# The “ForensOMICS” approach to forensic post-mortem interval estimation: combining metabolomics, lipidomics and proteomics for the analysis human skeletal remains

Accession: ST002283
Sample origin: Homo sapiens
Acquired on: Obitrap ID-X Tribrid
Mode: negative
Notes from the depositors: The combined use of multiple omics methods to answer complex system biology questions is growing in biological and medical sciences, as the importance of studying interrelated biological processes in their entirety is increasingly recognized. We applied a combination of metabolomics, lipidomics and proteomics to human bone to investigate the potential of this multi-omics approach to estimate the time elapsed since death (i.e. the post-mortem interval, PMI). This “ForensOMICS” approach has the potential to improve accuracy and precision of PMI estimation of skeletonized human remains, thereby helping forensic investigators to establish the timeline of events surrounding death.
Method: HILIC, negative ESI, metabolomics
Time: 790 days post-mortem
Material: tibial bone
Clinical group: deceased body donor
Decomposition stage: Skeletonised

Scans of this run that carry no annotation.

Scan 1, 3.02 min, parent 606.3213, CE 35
ions = [(100.9331, 1000), (158.9751, 562), (513.3844, 510), (307.2640, 479), (115.9202, 444), (358.2468, 414), (240.0540, 377), (143.8700, 362), (249.1251, 346), (98.9472, 321)]

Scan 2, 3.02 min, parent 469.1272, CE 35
ions = [(333.0716, 1000), (423.1220, 540), (112.9851, 515), (315.0598, 265), (74.9686, 256), (142.9506, 247), (68.9408, 245), (74.0194, 239)]

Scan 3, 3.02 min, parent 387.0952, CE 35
ions = [(260.8721, 1000), (108.0703, 983), (180.9602, 939), (125.0541, 903), (289.0699, 882), (235.0435, 875)]

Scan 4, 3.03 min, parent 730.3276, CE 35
ions = [(684.4377, 1000), (462.2880, 965), (552.3384, 769), (158.9753, 603), (594.3845, 483), (100.9336, 464), (115.9208, 293), (490.7765, 271), (551.1135, 270), (375.2383, 264), (216.7771, 263), (584.6360, 254), (665.2877, 253), (523.5599, 224)]

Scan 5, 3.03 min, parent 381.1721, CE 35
ions = [(381.1719, 1000), (116.9279, 409), (176.8999, 392), (244.8866, 296), (276.9317, 145), (285.9342, 144), (178.8494, 142), (67.9485, 139), (348.8515, 137), (145.1364, 125)]

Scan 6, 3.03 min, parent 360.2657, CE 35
ions = [(146.9697, 1000), (353.8722, 909), (318.8364, 903), (265.0052, 874), (230.8986, 811)]

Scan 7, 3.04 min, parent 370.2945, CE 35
ions = [(112.9849, 1000), (68.9953, 688), (265.3205, 645), (314.2917, 625), (314.9996, 617), (216.0277, 616), (97.8876, 579)]

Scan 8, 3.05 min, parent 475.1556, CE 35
ions = [(475.1558, 1000), (254.9156, 337), (229.2343, 288), (394.2702, 284), (378.6837, 267), (316.0759, 249), (127.8926, 236)]

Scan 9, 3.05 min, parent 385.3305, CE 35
ions = [(112.9850, 1000), (385.3307, 601), (180.9117, 196), (248.8988, 190), (180.9724, 143), (180.9206, 61), (248.9603, 54), (75.0081, 52), (97.9679, 51), (375.6598, 49), (251.7862, 47), (65.0435, 40), (103.9634, 39)]

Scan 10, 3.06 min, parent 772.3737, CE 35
ions = [(726.4796, 1000), (158.9747, 927), (594.3805, 767), (462.2854, 710), (100.9330, 680), (115.9202, 475), (627.5859, 334), (255.7658, 330), (501.9414, 326), (309.8375, 326), (260.1973, 310), (253.0310, 293), (132.8254, 287), (289.9371, 274)]

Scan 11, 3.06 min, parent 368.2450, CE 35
ions = [(324.0917, 1000), (224.0760, 612), (296.0966, 511), (268.0657, 248), (199.0445, 189), (183.0503, 115), (125.9244, 84), (225.1238, 80), (119.9488, 80), (287.3260, 80), (114.9514, 77), (328.9216, 75), (264.0342, 72), (239.9378, 70)]

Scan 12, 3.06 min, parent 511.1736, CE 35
ions = [(333.0713, 1000), (465.1678, 691), (102.9562, 543), (238.8701, 337), (315.0616, 309), (112.9848, 271), (238.9300, 246), (450.4546, 180), (327.1920, 177), (220.8505, 176), (342.7773, 175), (210.9600, 168), (220.0274, 164), (139.0989, 158)]

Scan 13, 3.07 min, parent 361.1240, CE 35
ions = [(61.9878, 1000), (333.3060, 89), (73.8983, 84), (140.1342, 82), (79.0665, 79)]

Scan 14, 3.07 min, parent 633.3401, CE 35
ions = [(173.4018, 1000), (173.4117, 766), (433.6497, 225), (295.5144, 205), (79.4440, 199), (202.4390, 191)]

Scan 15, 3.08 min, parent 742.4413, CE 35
ions = [(524.2742, 1000), (564.3435, 543), (730.5035, 326), (476.2484, 318), (658.0535, 318), (496.5088, 314), (202.7788, 306), (363.2098, 305), (153.0537, 265), (211.9607, 248), (102.9227, 204)]

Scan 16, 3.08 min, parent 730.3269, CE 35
ions = [(684.4363, 1000), (462.2885, 793), (115.9209, 723), (552.3397, 699), (594.3856, 595), (158.9754, 594), (100.9335, 477), (253.8525, 276), (133.1593, 270), (374.7968, 237), (179.2139, 236), (155.0203, 235), (294.1469, 234), (93.0337, 233)]

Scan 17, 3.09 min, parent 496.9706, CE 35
ions = [(451.2888, 1000), (383.1757, 976), (445.5403, 950), (124.9809, 867), (333.0775, 853), (466.0901, 782), (226.9013, 781), (465.3892, 766), (70.9150, 761)]

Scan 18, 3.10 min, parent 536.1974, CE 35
ions = [(358.0962, 1000), (490.1906, 797), (225.9989, 688), (240.8585, 510), (89.0238, 502), (346.2520, 501), (400.8032, 473)]

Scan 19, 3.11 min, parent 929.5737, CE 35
ions = [(653.4033, 1000), (929.5805, 624), (221.1538, 430), (536.0247, 325), (273.8622, 315), (320.9550, 275), (371.1881, 260), (195.8820, 260), (218.8437, 243), (157.8161, 235), (128.9967, 213), (129.1434, 190), (98.9508, 145)]

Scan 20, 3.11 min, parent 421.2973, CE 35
ions = [(89.0238, 1000), (357.2829, 552), (148.9563, 391), (97.0492, 290), (112.8839, 280), (87.1112, 275), (98.8759, 262)]

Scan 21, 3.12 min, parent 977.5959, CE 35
ions = [(655.4196, 1000), (306.9207, 263), (443.5004, 255), (357.9333, 254), (605.4720, 252), (277.1784, 248), (838.3245, 233), (194.8416, 232), (608.8610, 230), (158.9868, 214), (130.0726, 202), (166.8226, 180), (124.0005, 177), (124.9370, 164)]

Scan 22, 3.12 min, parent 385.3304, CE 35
ions = [(112.9849, 1000), (385.3304, 745), (180.9116, 312), (248.8984, 134), (248.9596, 98), (180.9203, 74), (180.9718, 74), (206.2468, 53), (137.8807, 52), (298.0042, 52), (116.1408, 51), (154.8127, 48), (99.0864, 42)]

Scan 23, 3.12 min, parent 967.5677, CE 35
ions = [(655.4197, 1000), (231.8861, 426), (782.1856, 422), (221.9761, 388), (181.1090, 385), (222.9630, 372), (111.8904, 320), (111.8949, 278), (103.9109, 253), (107.9539, 223)]

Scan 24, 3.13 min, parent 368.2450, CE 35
ions = [(324.0919, 1000), (224.0760, 707), (296.0968, 558), (199.0445, 248), (154.8438, 151), (316.8681, 137), (156.9971, 127), (183.0499, 117), (365.3972, 114), (268.0650, 114), (139.8604, 105), (79.1121, 104)]

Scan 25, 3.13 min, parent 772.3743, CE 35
ions = [(508.2800, 1000), (158.9747, 465), (100.9329, 394), (462.2837, 278), (726.4762, 240), (594.3787, 225), (115.9200, 206), (762.1556, 194), (372.3032, 188), (308.1646, 151), (109.9316, 135), (173.9911, 129), (134.9340, 125), (122.8741, 117)]

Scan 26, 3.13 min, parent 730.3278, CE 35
ions = [(552.3390, 1000), (684.4366, 805), (462.2887, 748), (158.9758, 641), (100.9337, 634), (594.3850, 622), (115.9206, 356), (327.7766, 246), (466.4463, 246), (115.1226, 219), (124.8855, 200)]

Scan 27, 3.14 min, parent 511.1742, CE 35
ions = [(333.0723, 1000), (465.1687, 928), (315.0607, 572), (102.9561, 462), (238.9310, 452), (306.9169, 411), (281.1738, 256), (319.7657, 251), (100.1271, 250), (329.9016, 240), (72.0907, 236), (291.3633, 218)]

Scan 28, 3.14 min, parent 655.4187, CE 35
ions = [(655.4182, 1000), (480.2968, 385), (97.8734, 375), (363.7487, 304), (407.1639, 275), (80.8951, 268), (276.8428, 265), (123.0303, 265)]

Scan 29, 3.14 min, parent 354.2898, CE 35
ions = [(354.2892, 1000), (292.3622, 169), (330.6788, 168), (95.0445, 140)]

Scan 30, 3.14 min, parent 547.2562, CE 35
ions = [(441.1934, 1000), (332.9958, 68), (541.1535, 66), (168.8629, 65), (164.1926, 62), (459.2029, 61), (146.1573, 59), (260.2803, 58), (110.0238, 57), (159.9345, 56), (356.3947, 55), (226.0153, 53)]

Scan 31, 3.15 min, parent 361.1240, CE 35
ions = [(61.9878, 1000), (173.4044, 688), (147.3142, 375), (147.3046, 219), (147.2947, 161), (147.3321, 156), (147.3240, 143), (246.8938, 111), (147.2861, 104), (221.3906, 102), (147.3417, 96), (65.2047, 92), (319.5514, 88), (65.3524, 85)]

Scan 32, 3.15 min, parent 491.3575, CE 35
ions = [(389.2450, 1000), (89.0238, 976), (111.8684, 835), (83.0234, 788)]

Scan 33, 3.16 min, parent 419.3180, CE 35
ions = [(89.0238, 1000), (357.2808, 735), (174.0013, 312), (157.8143, 301), (163.0180, 297), (191.1904, 292)]

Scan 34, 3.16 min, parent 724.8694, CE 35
ions = [(452.8635, 1000), (702.7288, 885), (534.3557, 836), (162.0228, 832), (248.9018, 823), (123.9679, 821), (298.9095, 758), (456.8348, 753), (237.1113, 684), (179.8617, 673), (215.0185, 632)]

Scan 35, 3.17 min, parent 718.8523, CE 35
ions = [(174.9561, 1000), (691.9063, 549), (380.6787, 525), (154.8356, 523), (446.8468, 482), (362.9568, 479), (170.9989, 468), (210.7826, 451), (154.8433, 447), (110.1320, 422)]

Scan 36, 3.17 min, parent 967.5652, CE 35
ions = [(783.5294, 1000), (784.4886, 999), (707.0453, 965), (837.4807, 915), (483.5697, 867), (318.1862, 829), (147.0545, 805), (263.7071, 715), (136.1645, 617), (120.9044, 596), (105.8568, 495)]

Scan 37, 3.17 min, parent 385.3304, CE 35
ions = [(112.9850, 1000), (385.3307, 748), (248.8986, 280), (180.9118, 223), (180.9722, 170), (248.9593, 146), (75.0083, 79), (258.9666, 71), (234.1874, 69), (180.9207, 66), (308.9090, 66), (340.3282, 65), (152.9170, 65), (377.9764, 63)]

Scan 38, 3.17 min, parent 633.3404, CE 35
ions = [(468.0176, 1000), (212.7586, 945), (104.8659, 858), (608.6840, 852), (98.0503, 838), (95.9101, 804)]

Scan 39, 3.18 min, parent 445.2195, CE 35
ions = [(112.9849, 1000), (68.9952, 312), (400.8445, 68), (137.9083, 64), (168.9589, 64), (351.0171, 63), (172.9402, 63), (218.9363, 60), (200.8876, 59), (399.3419, 54), (96.8782, 53), (90.9132, 51)]

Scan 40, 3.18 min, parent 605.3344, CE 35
ions = [(100.9331, 1000), (115.9200, 756), (158.9748, 639), (112.9849, 282), (108.8964, 191), (470.1969, 191), (158.1905, 185), (147.0457, 180), (422.6758, 177), (250.9891, 171)]

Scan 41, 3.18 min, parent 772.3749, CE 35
ions = [(158.9747, 1000), (100.9329, 654), (726.4782, 583), (462.2846, 547), (594.3793, 357), (535.2247, 338), (214.1179, 291), (224.2058, 285), (443.3287, 285), (362.2408, 282), (262.1295, 275), (181.2254, 243), (146.8283, 221), (110.9450, 218)]

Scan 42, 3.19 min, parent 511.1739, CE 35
ions = [(333.0718, 1000), (465.1684, 769), (112.9852, 266), (102.9562, 251), (315.0605, 186), (261.2548, 181), (195.1275, 168), (427.1703, 156), (399.4819, 150), (226.8244, 147), (250.9766, 144), (199.0341, 141), (309.1833, 138), (315.3385, 135)]

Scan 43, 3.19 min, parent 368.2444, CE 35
ions = [(324.0918, 1000), (224.0762, 553), (296.0970, 531), (199.0451, 188), (181.0341, 166), (226.0190, 151), (114.9514, 147), (103.0397, 137), (247.9366, 132)]

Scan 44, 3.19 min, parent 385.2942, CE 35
ions = [(112.9850, 1000), (248.8987, 213), (180.9116, 207), (180.9723, 118), (180.9200, 59), (96.0285, 45), (216.2443, 41), (98.0111, 41), (179.1676, 40)]

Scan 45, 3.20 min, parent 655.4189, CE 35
ions = [(158.9743, 1000), (78.8816, 852), (490.7292, 851), (624.6921, 849), (290.0034, 837), (384.0375, 799), (382.8638, 766), (110.8492, 708)]

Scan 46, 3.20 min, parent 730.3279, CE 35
ions = [(684.4362, 1000), (552.3383, 842), (100.9335, 796), (462.2875, 769), (158.9754, 523), (594.3846, 398), (377.1711, 361), (146.1003, 300), (352.3575, 278), (440.5003, 277), (135.1329, 274), (161.8063, 272), (107.9389, 270), (134.1747, 269)]

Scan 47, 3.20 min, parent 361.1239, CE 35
ions = [(61.9879, 1000), (65.9562, 92), (313.1024, 79), (62.9847, 77), (238.0894, 75), (204.9462, 74), (101.1041, 71), (153.0777, 70), (312.2615, 69)]

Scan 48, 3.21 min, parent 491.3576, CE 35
ions = [(100.9334, 1000), (254.8852, 958), (120.0147, 815), (229.0656, 781), (70.8823, 769), (427.7965, 750), (460.1093, 750)]

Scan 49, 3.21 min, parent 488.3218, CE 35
ions = [(421.2092, 1000), (301.3487, 903), (123.8897, 900), (407.0138, 876), (296.1476, 833), (84.0793, 829), (159.9280, 828), (241.1617, 822), (157.9049, 821), (222.9491, 783), (239.9019, 737)]

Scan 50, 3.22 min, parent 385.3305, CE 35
ions = [(112.9850, 1000), (385.3306, 494), (180.9116, 274), (248.8985, 214), (248.9594, 163), (180.9203, 102), (193.9154, 53), (123.9483, 53), (236.1479, 53)]

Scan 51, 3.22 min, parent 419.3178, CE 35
ions = [(89.0238, 1000), (357.2819, 464), (284.9309, 369), (148.9565, 264), (68.0717, 239)]

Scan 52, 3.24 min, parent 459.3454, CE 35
ions = [(459.3465, 1000), (186.9285, 809), (254.9156, 566), (149.0599, 351), (344.8945, 191), (186.9376, 190), (393.2268, 190), (322.9023, 167), (193.0499, 166), (100.9333, 121), (281.3052, 120), (390.8911, 119), (236.7510, 119), (382.7787, 117)]

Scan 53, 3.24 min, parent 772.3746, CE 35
ions = [(158.9745, 1000), (100.9330, 869), (115.9200, 625), (594.3827, 481), (726.4733, 443), (388.8059, 438), (228.8296, 435), (478.5035, 433), (316.8347, 394), (110.9012, 273), (121.1581, 272), (157.9484, 272), (106.8590, 264), (87.9595, 197)]

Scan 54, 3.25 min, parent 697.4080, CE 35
ions = [(103.9237, 1000), (166.9989, 985), (168.9176, 960), (125.8718, 905), (130.8405, 812)]

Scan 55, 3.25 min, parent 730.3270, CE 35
ions = [(684.4374, 1000), (158.9757, 870), (462.2876, 746), (552.3353, 640), (594.3859, 633), (100.9337, 533), (115.9209, 432), (322.7987, 415), (168.9807, 388), (653.2549, 372)]

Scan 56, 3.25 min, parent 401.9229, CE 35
ions = [(355.3202, 1000), (129.9749, 621), (309.3147, 324), (82.9399, 221), (254.1963, 217), (97.1214, 211), (71.0306, 208), (360.7034, 208), (85.1095, 201), (98.0119, 194), (117.0936, 193), (97.9185, 181)]

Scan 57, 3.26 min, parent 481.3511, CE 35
ions = [(301.0568, 1000), (71.0837, 948), (74.0720, 921), (83.9218, 870)]

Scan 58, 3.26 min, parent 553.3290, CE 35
ions = [(100.9330, 1000), (158.9744, 839), (115.9202, 798), (542.6196, 789), (108.9827, 712), (140.1435, 697), (520.0986, 660), (421.7555, 655), (242.1680, 597)]

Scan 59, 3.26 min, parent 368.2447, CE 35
ions = [(324.0912, 1000), (224.0757, 872), (296.0966, 582), (183.0497, 231), (268.0653, 231), (145.8797, 196), (199.0445, 193), (155.1159, 192), (84.1048, 190), (340.6519, 186), (275.9423, 185)]

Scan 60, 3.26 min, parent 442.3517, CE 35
ions = [(313.7145, 1000), (67.9832, 821), (274.8944, 808), (390.0503, 798), (156.1239, 796), (68.0692, 775), (97.0832, 759)]

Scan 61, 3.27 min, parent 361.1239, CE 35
ions = [(61.9878, 1000), (335.7701, 101), (286.3192, 99), (358.1887, 97)]

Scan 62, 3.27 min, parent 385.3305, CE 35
ions = [(112.9849, 1000), (385.3308, 326), (248.8985, 257), (180.9116, 201), (180.9720, 120), (248.9596, 93), (92.1189, 60), (177.8550, 56), (199.0039, 55), (333.8322, 54)]

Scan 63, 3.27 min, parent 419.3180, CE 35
ions = [(89.0238, 1000), (148.9561, 377), (105.0175, 357), (260.1902, 356), (178.1160, 348), (286.0383, 316), (179.8354, 311), (139.1279, 277)]

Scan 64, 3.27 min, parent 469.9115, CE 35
ions = [(129.9750, 1000), (76.0139, 722), (330.8046, 687), (93.0233, 662), (231.9897, 627), (260.1258, 565)]

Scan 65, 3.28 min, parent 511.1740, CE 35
ions = [(465.1680, 1000), (333.0714, 986), (102.9563, 444), (112.9851, 407), (238.9305, 338), (396.8575, 333), (315.0601, 322), (129.0270, 279), (153.9939, 270), (103.9441, 256), (180.1024, 236)]

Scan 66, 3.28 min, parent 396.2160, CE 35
ions = [(396.2164, 1000), (191.9452, 86), (93.8790, 63), (75.9217, 54), (316.7630, 52), (197.9829, 52), (85.8972, 50)]

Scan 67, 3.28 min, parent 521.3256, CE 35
ions = [(112.9851, 1000), (248.8988, 614), (475.3203, 422), (460.2968, 310), (316.8860, 307), (384.8719, 247), (248.9595, 238), (316.9461, 206), (406.8645, 156), (338.8773, 136), (294.8954, 121), (103.1398, 115), (92.9275, 110), (287.0540, 109)]

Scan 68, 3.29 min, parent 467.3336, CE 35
ions = [(399.3463, 1000), (405.4092, 132), (467.3318, 121), (221.8800, 114), (271.2219, 114), (276.9540, 108), (132.9699, 106), (115.8686, 101), (277.9913, 98), (143.1012, 92), (87.0008, 90)]

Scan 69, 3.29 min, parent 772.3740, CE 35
ions = [(158.9747, 1000), (100.9330, 808), (594.3772, 649), (567.3440, 425), (462.2851, 401), (441.1904, 382), (204.7773, 348), (265.3051, 339), (264.8068, 335), (111.8523, 241), (89.9940, 172)]

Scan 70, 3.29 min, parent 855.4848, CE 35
ions = [(741.3817, 1000), (725.3846, 922), (255.2320, 882), (327.2263, 791), (132.1759, 631), (153.1221, 507), (135.1725, 474), (107.9197, 433), (109.9771, 335)]

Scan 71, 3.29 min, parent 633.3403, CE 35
ions = [(338.9365, 1000), (239.1322, 912), (316.9495, 910), (279.0049, 844), (156.9991, 812), (138.9457, 810), (531.9705, 797), (86.1233, 764)]

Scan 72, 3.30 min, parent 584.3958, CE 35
ions = [(399.3462, 1000), (393.3446, 91), (177.0107, 87), (134.1220, 84), (427.4982, 80), (320.0519, 79), (104.9240, 75), (80.0359, 71), (452.9805, 69)]

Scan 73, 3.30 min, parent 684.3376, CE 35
ions = [(112.9849, 1000), (357.2838, 300), (528.3527, 284), (628.2704, 282), (411.0179, 262), (629.8770, 262), (405.4624, 260), (159.9222, 259), (214.1842, 258), (610.6310, 246), (166.0890, 244), (198.9511, 223)]

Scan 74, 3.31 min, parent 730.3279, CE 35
ions = [(684.4344, 1000), (100.9334, 557), (462.2880, 479), (158.9752, 462), (594.3840, 383), (552.3373, 373), (120.9355, 327), (529.9578, 322), (354.8096, 266), (462.2519, 265), (98.9163, 263), (244.9333, 247), (243.7316, 240)]

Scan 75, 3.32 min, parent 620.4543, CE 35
ions = [(620.4542, 1000), (212.8386, 274), (231.9963, 219), (496.5398, 216), (339.1107, 213), (131.0875, 202), (148.1518, 201)]

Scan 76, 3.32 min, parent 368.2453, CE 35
ions = [(324.0916, 1000), (224.0761, 724), (296.0967, 552), (199.0441, 254), (268.0667, 211), (251.9969, 155), (266.0143, 142), (201.8461, 140), (152.0331, 135), (360.0239, 126), (298.7364, 124), (211.7885, 108), (134.8755, 108), (354.2442, 106)]

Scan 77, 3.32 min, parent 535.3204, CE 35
ions = [(399.3463, 1000), (89.0237, 264), (467.3342, 243), (506.5045, 207), (86.0404, 202), (316.0307, 200), (104.0617, 198), (248.7380, 193), (262.2925, 184)]

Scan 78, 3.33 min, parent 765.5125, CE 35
ions = [(765.5121, 1000), (551.0583, 94), (570.9603, 94), (403.4818, 77), (462.8597, 76), (364.7986, 73), (373.3888, 71), (281.7616, 62), (120.1316, 46), (126.1652, 46), (93.8600, 38), (98.8880, 34), (94.8749, 33), (85.9340, 30)]

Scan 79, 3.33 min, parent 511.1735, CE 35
ions = [(333.0717, 1000), (465.1687, 889), (315.0610, 389), (102.9561, 338), (238.9307, 256), (238.8705, 164), (112.9848, 143), (374.9059, 135), (328.0201, 132), (302.8511, 121), (230.1303, 115)]

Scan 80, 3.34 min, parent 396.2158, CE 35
ions = [(396.2164, 1000), (191.9450, 177), (211.0636, 69), (362.9093, 65), (354.7374, 64), (280.7089, 62), (276.0480, 61), (100.0152, 61)]

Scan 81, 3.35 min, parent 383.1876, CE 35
ions = [(383.1877, 1000), (116.9277, 453), (99.9251, 111), (100.9329, 97), (84.9380, 68), (339.1981, 48), (115.9201, 38), (178.8967, 20), (289.0540, 18), (249.2859, 17), (341.6632, 17), (167.8221, 16), (92.0531, 16)]

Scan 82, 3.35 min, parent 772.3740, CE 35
ions = [(594.3818, 1000), (462.2838, 536), (100.9328, 405), (158.9742, 353), (726.4776, 352), (115.9200, 221), (754.2249, 200), (536.5328, 161), (362.9202, 158), (598.7459, 149), (627.3974, 148), (235.1904, 130), (140.9485, 118), (111.8921, 94)]

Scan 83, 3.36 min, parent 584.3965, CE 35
ions = [(399.3461, 1000), (538.2094, 68), (315.0611, 51), (339.6504, 43), (433.1579, 42), (135.1700, 38), (233.7599, 38), (340.7490, 36)]

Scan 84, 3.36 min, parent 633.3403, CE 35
ions = [(173.4035, 1000), (173.4130, 312), (90.6569, 119), (316.8350, 111), (187.7123, 108), (156.3295, 106), (170.4210, 104)]

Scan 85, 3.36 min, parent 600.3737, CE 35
ions = [(554.3682, 1000), (480.2944, 899), (464.2731, 583), (237.2069, 506), (526.3379, 502), (384.7611, 476), (431.9521, 448), (226.0545, 433), (462.2848, 421), (508.3277, 420), (465.2425, 416), (197.2181, 394), (224.0134, 386), (148.0116, 373)]

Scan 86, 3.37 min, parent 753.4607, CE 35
ions = [(413.2201, 1000), (255.2315, 965), (174.9554, 686), (323.0968, 656), (242.9419, 391), (625.8999, 324), (292.3301, 318), (258.8227, 317), (199.8470, 303), (191.8127, 274), (103.0124, 233), (93.0915, 157)]

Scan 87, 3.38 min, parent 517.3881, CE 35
ions = [(517.3880, 1000), (413.3406, 325), (164.0469, 268), (398.3171, 136), (173.0599, 94), (97.0210, 26), (314.7813, 24), (336.3380, 24), (216.0874, 23), (188.8399, 23), (106.1293, 21), (301.0708, 21), (350.7586, 20)]

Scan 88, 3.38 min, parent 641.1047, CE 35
ions = [(505.3187, 1000), (463.2720, 896), (595.3688, 730), (299.0249, 309), (373.0432, 296), (357.0123, 255), (463.2378, 225), (223.0259, 198), (163.2089, 188), (357.7524, 182), (293.7025, 174), (636.4388, 153)]

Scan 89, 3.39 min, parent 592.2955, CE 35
ions = [(592.2951, 1000), (283.2630, 291), (251.9984, 289), (548.3033, 222), (226.0193, 157), (155.8367, 156), (249.9276, 147), (398.8204, 143), (141.9009, 137), (257.1085, 137)]

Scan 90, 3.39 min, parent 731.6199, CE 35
ions = [(399.3489, 1000), (685.4385, 141), (553.3406, 133), (463.2899, 108), (595.3856, 78), (462.2880, 64), (284.2669, 53), (552.3376, 49), (283.2640, 45), (594.7112, 25), (429.9667, 24), (605.5601, 23), (260.2583, 22)]

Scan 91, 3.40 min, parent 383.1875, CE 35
ions = [(383.1876, 1000), (116.9278, 390), (99.9251, 120), (100.9329, 63), (115.9200, 40), (84.9381, 39), (339.1978, 26), (353.1758, 13), (321.1870, 12), (253.2529, 11), (371.1883, 10)]
